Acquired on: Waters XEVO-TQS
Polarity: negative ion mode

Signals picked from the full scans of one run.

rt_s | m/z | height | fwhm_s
635 | 155.054 | 1.6e6 | 18
635 | 141.033 | 1.5e6 | 11
635 | 216.578 | 1.2e6 | 29
635 | 140.521 | 1.2e6 | 21
635 | 154.670 | 1.1e6 | 13
635 | 166.578 | 1.0e6 | 13
635 | 96.793 | 8.7e5 | 34
635 | 198.909 | 6.5e5 | 24
635 | 164.658 | 6.1e5 | 24
635 | 386.544 | 4.6e5 | 21
635 | 304.988 | 4.0e5 | 16
638 | 195.004 | 2.4e6 | 21
638 | 190.906 | 1.3e6 | 13
638 | 194.363 | 1.1e6 | 26
638 | 196.732 | 8.8e5 | 47
638 | 238.793 | 6.6e5 | 21
638 | 209.216 | 6.4e5 | 32
638 | 208.896 | 6.3e5 | 18
640 | 116.897 | 2.9e6 | 11
640 | 116.833 | 2.9e6 | 13
640 | 155.118 | 1.7e6 | 13
640 | 58.442 | 1.4e6 | 21
640 | 197.116 | 9.2e5 | 8
640 | 196.860 | 7.3e5 | 100
640 | 337.252 | 6.4e5 | 21
640 | 106.013 | 3.7e5 | 16
643 | 94.872 | 2.7e6 | 24
643 | 172.532 | 2.3e6 | 24
643 | 116.512 | 1.8e6 | 18
643 | 155.182 | 1.4e6 | 16
643 | 195.260 | 8.4e5 | 42
643 | 179.254 | 6.5e5 | 34
643 | 174.069 | 6.4e5 | 55
643 | 227.206 | 6.2e5 | 24
643 | 196.540 | 4.6e5 | 21
646 | 173.108 | 2.9e6 | 29
646 | 65.869 | 7.7e5 | 53
648 | 233.031 | 1.2e6 | 16
648 | 216.707 | 8.1e5 | 37
648 | 232.775 | 6.5e5 | 21
648 | 209.152 | 5.0e5 | 16
648 | 254.926 | 4.5e5 | 21
651 | 58.506 | 3.4e6 | 58
651 | 195.132 | 1.9e6 | 50
651 | 217.155 | 1.5e6 | 13
651 | 154.606 | 1.4e6 | 24
651 | 166.898 | 1.3e6 | 40
651 | 232.839 | 1.1e6 | 16
651 | 174.197 | 7.9e5 | 21
651 | 208.832 | 7.5e5 | 32
651 | 164.593 | 6.6e5 | 32
651 | 94.424 | 5.9e5 | 47
653 | 195.068 | 1.6e6 | 26
653 | 194.619 | 1.5e6 | 42
653 | 233.096 | 1.3e6 | 26
653 | 221.316 | 9.6e5 | 13
653 | 336.548 | 7.5e5 | 21
653 | 190.970 | 6.9e5 | 42
656 | 94.680 | 2.1e6 | 40
656 | 94.552 | 1.7e6 | 29
656 | 95.256 | 1.5e6 | 13
656 | 156.847 | 1.2e6 | 21
656 | 173.364 | 7.8e5 | 24
656 | 174.837 | 7.6e5 | 29
656 | 200.958 | 5.2e5 | 32
659 | 141.097 | 1.6e6 | 13
659 | 140.841 | 1.5e6 | 13
659 | 175.029 | 1.3e6 | 18
659 | 233.224 | 1.3e6 | 11
659 | 174.581 | 9.8e5 | 21
659 | 221.060 | 9.7e5 | 16
659 | 174.453 | 8.5e5 | 26
661 | 119.009 | 1.5e6 | 11
661 | 197.308 | 1.2e6 | 21
661 | 166.450 | 1.2e6 | 42
661 | 196.988 | 1.1e6 | 32
661 | 119.329 | 8.4e5 | 16
661 | 304.860 | 7.0e5 | 24
661 | 167.282 | 5.8e5 | 26
664 | 118.817 | 1.5e6 | 13
664 | 166.834 | 1.3e6 | 18
664 | 154.478 | 1.1e6 | 32
664 | 96.921 | 8.6e5 | 32
664 | 164.978 | 6.6e5 | 47
664 | 59.979 | 6.3e5 | 16
667 | 194.876 | 1.9e6 | 18
667 | 118.561 | 8.9e5 | 16
667 | 61.707 | 6.4e5 | 34
667 | 304.732 | 5.6e5 | 24
667 | 208.768 | 4.8e5 | 34
669 | 175.221 | 9.9e5 | 32
669 | 132.838 | 9.6e5 | 24
669 | 203.006 | 4.6e5 | 37
672 | 173.044 | 3.2e6 | 11
672 | 172.532 | 2.3e6 | 16
672 | 118.881 | 1.6e6 | 8
672 | 166.706 | 1.6e6 | 16
672 | 118.753 | 1.3e6 | 18
672 | 165.106 | 1.2e6 | 13
672 | 164.850 | 8.6e5 | 24
672 | 155.951 | 6.6e5 | 16
672 | 254.798 | 6.2e5 | 24
672 | 232.583 | 5.9e5 | 26
672 | 138.088 | 4.0e5 | 16
675 | 117.089 | 2.1e6 | 29
675 | 336.996 | 1.4e6 | 45
675 | 255.182 | 1.2e6 | 16
675 | 337.188 | 1.1e6 | 26
675 | 336.868 | 1.0e6 | 40
675 | 240.650 | 8.8e5 | 24
675 | 65.677 | 6.7e5 | 21
675 | 83.156 | 6.7e5 | 40
675 | 190.842 | 5.6e5 | 24
675 | 160.944 | 5.6e5 | 29
675 | 468.801 | 3.9e5 | 26
677 | 59.338 | 2.3e6 | 34
677 | 141.225 | 1.4e6 | 11
677 | 195.132 | 1.3e6 | 29
677 | 336.804 | 1.0e6 | 34
677 | 195.772 | 6.7e5 | 24
677 | 292.633 | 5.7e5 | 18
677 | 188.858 | 5.5e5 | 21
677 | 118.625 | 4.0e5 | 45
680 | 94.744 | 2.1e6 | 18
680 | 172.468 | 2.0e6 | 24
680 | 155.054 | 1.6e6 | 29
680 | 165.042 | 1.2e6 | 13
680 | 155.182 | 1.1e6 | 16
680 | 233.288 | 8.7e5 | 16
680 | 209.152 | 7.4e5 | 24
680 | 72.656 | 6.3e5 | 26
680 | 116.384 | 4.0e5 | 24
682 | 117.153 | 3.4e6 | 11
682 | 172.660 | 3.0e6 | 32
682 | 167.154 | 1.5e6 | 50
682 | 166.770 | 1.2e6 | 45
682 | 283.158 | 1.0e6 | 24
682 | 132.902 | 9.1e5 | 16
682 | 116.448 | 8.4e5 | 16
682 | 133.223 | 7.1e5 | 18
682 | 174.581 | 6.6e5 | 50
682 | 336.740 | 6.4e5 | 29
685 | 172.724 | 3.2e6 | 11
685 | 233.031 | 7.0e5 | 16
685 | 196.796 | 6.0e5 | 24
685 | 105.692 | 5.1e5 | 24
688 | 116.769 | 1.8e6 | 18
688 | 336.932 | 1.1e6 | 16
688 | 336.484 | 6.9e5 | 69
688 | 157.039 | 6.7e5 | 53
688 | 217.283 | 6.5e5 | 26
688 | 273.043 | 5.8e5 | 26
688 | 82.900 | 5.5e5 | 13
688 | 238.665 | 4.0e5 | 18
690 | 140.841 | 1.9e6 | 24
690 | 119.073 | 1.4e6 | 24
690 | 174.645 | 1.3e6 | 29
690 | 166.514 | 9.9e5 | 53
690 | 337.124 | 8.3e5 | 42
690 | 167.282 | 6.0e5 | 11
690 | 336.612 | 5.6e5 | 16
690 | 238.793 | 5.5e5 | 24
693 | 118.945 | 1.4e6 | 21
693 | 194.684 | 1.2e6 | 37
693 | 386.864 | 1.0e6 | 24
693 | 175.157 | 8.5e5 | 26
693 | 221.124 | 7.6e5 | 34
693 | 286.807 | 7.5e5 | 16
693 | 119.201 | 7.5e5 | 42
693 | 83.220 | 6.5e5 | 24
693 | 61.515 | 5.0e5 | 18
693 | 82.964 | 5.0e5 | 16
696 | 95.064 | 2.2e6 | 16
696 | 140.777 | 2.1e6 | 13
696 | 154.862 | 1.5e6 | 50
696 | 154.990 | 1.4e6 | 16
696 | 209.088 | 1.3e6 | 29
696 | 174.709 | 1.3e6 | 32
696 | 155.118 | 1.1e6 | 8
696 | 208.704 | 9.5e5 | 26
696 | 256.911 | 7.4e5 | 21
696 | 95.897 | 5.6e5 | 34
696 | 58.442 | 5.1e5 | 13
696 | 119.265 | 4.2e5 | 16
698 | 173.172 | 2.2e6 | 29
698 | 173.300 | 1.7e6 | 18
698 | 166.898 | 1.1e6 | 26
698 | 196.668 | 9.9e5 | 11
698 | 304.988 | 7.1e5 | 16
698 | 217.155 | 7.0e5 | 16
698 | 259.151 | 6.6e5 | 21
698 | 267.025 | 5.8e5 | 34
701 | 95.000 | 3.2e6 | 11
701 | 94.936 | 2.3e6 | 13
701 | 216.707 | 1.5e6 | 29
701 | 154.926 | 1.4e6 | 34
701 | 196.604 | 6.3e5 | 29
701 | 254.862 | 4.6e5 | 18
701 | 96.921 | 4.3e5 | 26
701 | 122.018 | 4.1e5 | 18
